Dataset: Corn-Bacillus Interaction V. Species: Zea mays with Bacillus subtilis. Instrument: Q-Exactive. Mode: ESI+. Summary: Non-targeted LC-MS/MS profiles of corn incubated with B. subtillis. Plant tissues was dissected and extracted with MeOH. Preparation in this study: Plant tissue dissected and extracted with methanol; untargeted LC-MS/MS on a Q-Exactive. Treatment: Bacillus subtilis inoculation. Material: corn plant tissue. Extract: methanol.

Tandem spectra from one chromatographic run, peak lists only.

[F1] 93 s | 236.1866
84.9606 34
90.9775 10
93.0708 8
149.0615 28
169.9342 12
172.9549 31
177.0546 100
179.0730 9
179.1088 13
183.0698 9
183.9138 24
191.1082 14
196.0630 13
201.9246 13
212.9488 9
213.9225 72
214.9269 9
230.9605 12

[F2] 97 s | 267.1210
84.0459 6
84.9603 18
95.0865 7
97.0655 6
107.0869 6
135.0819 5
136.0632 20
140.0716 6
150.0557 11
163.0768 8
209.0821 21
220.9098 9
226.9554 6
231.0672 6
233.0940 9
251.0965 6
251.1290 11
267.1246 100

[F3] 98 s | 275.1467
84.9606 15
86.0971 7
210.9538 25
212.9486 3
228.9628 4
230.9601 4
235.1713 4
239.1305 3
250.9423 5
253.8837 3
275.1460 100

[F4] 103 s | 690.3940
100.0398 9
100.0756 32
165.0665 4
193.0638 13
194.0462 4
211.0742 13
243.1379 28
243.1727 4
260.1603 52
261.1661 5
270.1452 25
271.1512 4
288.1606 14
360.0410 3
550.1005 4
681.3364 4
690.3928 100

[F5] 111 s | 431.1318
75.9883 5
175.0365 100
401.1272 15
431.1313 99

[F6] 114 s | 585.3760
81.0707 3
84.0818 10
102.0914 100
103.0955 4
118.9869 2
123.1184 14
128.1081 5
166.1606 3
184.1716 2
202.1076 33
284.1849 15
285.1928 3
302.2001 3
385.2779 11
386.2753 3
402.2209 3
408.9864 2
585.3748 85

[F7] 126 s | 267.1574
81.0705 6
95.0498 5
99.0450 6
109.0656 5
119.0865 6
123.0428 6
133.1022 5
149.0983 6
161.0976 6
177.0928 5
181.0853 5
191.1087 8
205.1251 4
220.9073 6
249.1160 10
249.1502 4
251.1307 5
267.1608 100

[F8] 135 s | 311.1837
84.9605 4
123.0424 9
149.0248 6
161.0970 3
174.9017 3
177.0939 3
181.0865 14
192.9129 12
203.1087 3
205.0880 3
220.9090 4
237.1140 3
248.9001 26
251.0597 3
266.9112 22
278.9509 3
288.9326 10
311.1869 100

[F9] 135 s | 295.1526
84.9600 15
115.0763 3
158.9277 13
176.9407 10
186.9250 7
204.9331 21
214.9176 16
217.1254 3
222.9470 9
232.9070 6
232.9282 100
233.1202 3
250.9383 56
261.1148 3
277.1104 4
278.2150 3
279.1255 3
295.1505 45

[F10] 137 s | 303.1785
78.9306 1
86.0970 3
90.9775 2
91.9039 1
120.0668 3
123.1099 1
123.1181 3
139.0764 2
155.0033 1
159.1178 1
165.0925 1
179.0716 1
239.9777 1
257.0485 1
292.7783 1
303.1769 100

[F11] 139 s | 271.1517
84.9605 2
86.0972 1
97.0658 1
125.0975 1
192.9108 2
210.9228 1
220.9088 1
231.0540 3
237.1148 1
247.0284 1
248.9036 1
249.0671 1
271.1512 100

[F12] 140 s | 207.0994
84.9598 100
102.9702 21
105.0710 2
120.9808 9
121.1024 1
125.9863 18
143.9968 45
147.0819 1
149.0599 11
149.0981 2
161.0139 2
161.0598 6
162.0072 5
166.0500 13
167.0555 2
184.9697 3
189.0574 7
207.0991 9

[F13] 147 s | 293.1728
107.0867 6
109.0661 5
123.0819 7
123.1184 5
133.1021 5
159.1179 6
175.0780 7
187.1134 6
189.0932 6
205.1241 6
231.1047 7
231.1414 7
233.0814 5
247.0968 5
249.1141 6
275.1307 6
277.1107 8
293.1764 100

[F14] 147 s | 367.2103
90.9772 4
93.0707 2
99.0458 3
101.0602 3
149.9225 3
259.1321 2
279.0205 4
297.0332 5
323.0097 5
349.2052 4
367.2102 100

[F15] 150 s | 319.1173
89.0597 20
133.0876 10
137.0610 4
144.0464 8
145.0491 4
149.0597 42
151.0391 58
152.0444 9
177.0546 100
178.0606 10
213.0935 9
241.0898 8
256.9104 4
273.1164 12
274.1175 3
301.0755 6
301.1105 9
319.1200 11

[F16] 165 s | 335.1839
95.0860 2
107.0865 3
121.1023 3
123.0816 2
159.1192 2
187.1141 3
205.0875 3
255.1400 3
259.1375 2
289.1474 3
291.1615 3
294.1434 2
317.1414 3
317.1775 3
319.1219 3
319.1582 3
319.1941 2
335.1884 100

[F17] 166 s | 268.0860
99.0451 4
105.0335 9
121.1025 3
171.0354 5
189.0461 4
205.1259 4
209.0512 4
209.1204 5
227.0592 41
228.0624 5
233.1209 3
245.0461 6
245.0695 100
246.0727 12
249.1518 3
251.1311 4
263.0800 44
264.0830 7

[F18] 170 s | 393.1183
133.0187 10
149.0235 25
150.0287 14
151.0390 72
153.0558 6
167.0722 7
178.0626 33
191.0616 28
195.0680 9
196.0727 17
197.0445 25
209.0711 6
231.0940 10
249.1009 27
289.1326 20
307.1426 13
347.1745 100
348.1779 22

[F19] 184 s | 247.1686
81.0705 3
84.9602 4
95.0862 2
124.0870 100
125.0915 8
145.1026 3
147.1186 11
148.0877 2
159.1179 4
165.1288 3
173.0977 2
187.1132 2
189.0923 5
189.1293 2
203.1083 2
203.1458 3
231.1407 3
247.1715 3

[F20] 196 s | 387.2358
86.0972 1
89.0605 2
95.0497 1
95.0859 1
119.0860 1
297.1885 1
387.2351 100

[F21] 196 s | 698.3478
102.0393 2
110.8453 2
139.0710 2
192.9090 2
267.8734 3
396.1611 16
698.3467 100

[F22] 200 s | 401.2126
86.0969 7
93.0707 3
95.0863 3
105.0707 3
109.1023 3
111.0815 3
133.1020 3
147.1189 3
151.0401 4
151.0767 3
173.1337 3
207.0684 12
232.9313 3
250.9422 3
329.1927 85
330.1965 18
331.2093 28
401.2143 100

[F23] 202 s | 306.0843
81.0703 33
95.0863 24
101.0604 19
107.0865 17
115.0761 21
119.0865 25
123.0820 18
147.0815 15
147.1180 16
175.1132 19
201.1299 18
243.1406 16
261.1519 27
271.1728 20
289.1478 24
289.1816 39
290.2133 25
306.0833 100

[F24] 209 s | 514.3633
82.9455 3
89.0598 65
95.0869 3
99.0449 3
103.0398 3
115.0767 15
123.0818 3
133.0859 100
134.0904 4
137.0985 3
140.0697 13
191.1304 15
214.1782 3
220.7529 3
249.1700 4
273.8530 3
379.9746 3
447.3542 5

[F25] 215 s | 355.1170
81.0704 2
90.9768 12
107.0864 3
109.0649 10
109.1019 2
121.1023 2
122.0371 2
123.1180 2
136.0633 2
137.0598 100
138.0634 12
202.1090 2
220.9345 13
231.0650 9
288.9266 3
308.9016 4
337.1097 2
355.1192 4

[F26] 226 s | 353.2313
87.0810 4
137.0611 3
148.0881 3
230.1400 28
231.1452 3
249.0943 3
275.0699 18
276.0762 4
277.0851 19
278.0923 3
291.1053 3
308.9042 5
309.1155 3
321.0406 4
321.0754 100
322.0781 25
335.0959 5
353.2293 86

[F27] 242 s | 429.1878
81.0343 2
86.0973 2
95.0863 4
105.0710 6
107.0866 5
109.1023 2
119.0868 2
121.1023 2
123.0818 6
123.1181 2
133.0648 100
134.0681 13
145.1018 2
159.1191 4
161.0977 2
173.0973 2
191.1099 2
279.1259 2

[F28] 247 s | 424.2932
83.0865 2
90.9775 7
95.0865 6
97.0657 2
99.0450 2
101.0597 100
102.0642 6
103.0394 2
107.0862 3
109.0659 2
115.0763 3
119.0867 2
133.1015 2
147.1185 2
159.1178 2
161.0975 2
187.0773 2
220.9381 8

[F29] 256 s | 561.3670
93.0707 1
107.0863 1
119.0862 1
121.1026 1
133.1024 1
135.0818 1
376.1117 1
504.5215 1
511.4254 1
521.2833 1
561.3616 100

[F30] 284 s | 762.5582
87.0450 5
89.0597 100
90.0641 5
101.0606 2
102.0684 1
103.0765 1
107.0712 2
107.0863 1
117.0924 5
147.1015 33
148.1067 2
184.0736 10
185.0786 1
205.1435 10
221.1405 2
447.3524 2
584.6432 1
749.4577 1

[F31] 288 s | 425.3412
95.0855 53
107.0855 43
109.1012 31
119.0855 44
121.1011 47
133.1011 37
135.1167 29
145.1012 37
147.1168 68
149.1325 29
159.1170 32
173.1325 31
177.1636 31
187.1480 65
189.1637 30
201.1637 100
203.1796 38
205.1588 49

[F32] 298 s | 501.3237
81.0700 48
93.0707 41
95.0856 80
107.0855 78
109.1013 90
119.0855 59
121.1011 93
123.1183 46
133.1012 56
135.1185 43
145.1016 46
147.1168 63
159.1169 55
187.1511 54
441.2064 45
483.3134 59
485.3293 42
501.3268 100

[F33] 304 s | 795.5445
795.5441 100

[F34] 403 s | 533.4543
105.0011 1
493.4098 2
533.4545 100
